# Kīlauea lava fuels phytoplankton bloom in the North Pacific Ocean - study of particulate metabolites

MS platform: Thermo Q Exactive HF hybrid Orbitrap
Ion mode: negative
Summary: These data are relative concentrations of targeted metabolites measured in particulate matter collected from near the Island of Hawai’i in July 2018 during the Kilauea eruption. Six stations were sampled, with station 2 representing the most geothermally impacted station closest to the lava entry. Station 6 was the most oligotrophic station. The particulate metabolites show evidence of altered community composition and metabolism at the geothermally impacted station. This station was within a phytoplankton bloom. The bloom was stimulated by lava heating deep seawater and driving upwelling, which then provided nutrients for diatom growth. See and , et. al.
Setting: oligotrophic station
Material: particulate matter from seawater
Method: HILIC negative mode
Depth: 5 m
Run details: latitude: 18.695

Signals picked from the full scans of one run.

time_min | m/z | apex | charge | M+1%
16.03 | 135.8939 | 7.0e4 | - | -
16.05 | 61.1146 | 3.3e5 | - | -
16.05 | 270.0661 | 1.1e5 | - | -
16.05 | 157.9972 | 6.8e4 | - | -
16.06 | 386.0342 | 5.9e4 | - | -
16.08 | 155.9996 | 2.3e5 | - | -
16.08 | 93.9595 | 9.2e4 | - | -
16.08 | 176.9322 | 6.3e4 | - | -
16.10 | 60.9568 | 1.9e5 | - | -
16.10 | 89.0233 | 8.4e4 | - | -
16.10 | 112.9846 | 6.6e4 | - | -
16.11 | 60.9740 | 1.2e5 | - | -
16.11 | 61.0094 | 1.1e5 | - | -
16.11 | 103.0390 | 6.6e4 | - | -
16.14 | 61.0270 | 1.9e5 | - | -
16.16 | 214.9205 | 6.7e4 | - | -
16.16 | 148.1123 | 5.4e4 | - | -
16.19 | 60.8705 | 3.4e5 | - | -
16.19 | 212.8344 | 7.8e4 | - | -
16.20 | 109.0396 | 2.5e5 | - | -
16.20 | 87.0076 | 7.3e4 | - | -
16.20 | 166.9273 | 6.7e4 | - | -
16.22 | 227.7422 | 1.4e5 | - | -
16.23 | 76.9968 | 1.2e5 | - | -
16.23 | 165.0187 | 1.1e5 | - | -
16.23 | 60.9746 | 9.7e4 | - | -
16.23 | 207.9531 | 6.4e4 | - | -
16.23 | 157.0003 | 4.7e4 | - | -
16.25 | 136.9786 | 6.5e4 | - | -
16.27 | 254.9188 | 1.1e5 | - | -
16.27 | 156.9958 | 5.5e4 | - | -
16.28 | 118.9317 | 7.0e4 | - | -
16.30 | 117.0183 | 9.6e4 | - | -
16.31 | 98.0236 | 8.8e4 | - | -
16.33 | 109.0397 | 2.5e5 | - | -
16.33 | 60.9667 | 1.1e5 | - | -
16.33 | 228.0700 | 9.7e4 | - | -
16.34 | 101.0233 | 1.2e5 | - | -
16.36 | 61.0269 | 1.7e5 | - | -
16.36 | 118.0401 | 1.6e5 | - | -
